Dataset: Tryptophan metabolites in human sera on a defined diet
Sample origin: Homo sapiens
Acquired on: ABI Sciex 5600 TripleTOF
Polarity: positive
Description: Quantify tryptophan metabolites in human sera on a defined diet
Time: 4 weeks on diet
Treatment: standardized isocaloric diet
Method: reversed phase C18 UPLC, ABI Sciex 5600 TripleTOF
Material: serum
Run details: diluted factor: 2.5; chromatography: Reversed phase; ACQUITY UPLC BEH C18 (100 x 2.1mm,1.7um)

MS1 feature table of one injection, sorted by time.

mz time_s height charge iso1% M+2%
182.098 419 1.3e2 - - -
137.998 419 1.3e2 - - -
235.196 419 1.3e2 - - -
165.078 419 1.3e2 - - -
123.091 419 1.3e2 - - -
213.131 419 1.2e2 - - -
257.206 419 1.1e2 - - -
100.119 419 1.1e2 - - -
118.132 419 1.1e2 - - -
81.943 419 1.0e2 - - -
122.072 419 9.5e1 - - -
237.137 419 8.8e1 - - -
184.903 419 7.8e1 - - -
267.149 419 7.0e1 - - -
101.068 419 4.3e1 - - -
160.112 419 3.6e1 - - -
241.095 421 1.3e2 - - -
167.123 423 1.3e2 - - -
70.070 426 3.0e1 - - -
219.199 428 3.5e2 - - -
108.090 428 3.0e2 - - -
153.143 428 2.8e2 - - -
157.100 428 2.7e2 - - -
205.107 428 2.6e2 - - -
110.069 428 2.5e2 - - -
140.105 428 2.3e2 - - -
99.053 428 2.1e2 - - -
138.992 428 2.1e2 - - -
122.975 428 1.9e2 - - -
97.962 428 1.8e2 - - -
235.017 428 1.8e2 - - -
225.282 428 1.6e2 - - -
108.054 428 1.6e2 - - -
104.017 428 1.5e2 - - -
144.079 428 1.5e2 - - -
155.018 428 1.4e2 - - -
158.133 428 1.3e2 - - -
355.145 428 1.3e2 - - -
223.118 428 1.3e2 - - -
124.051 428 1.2e2 - - -
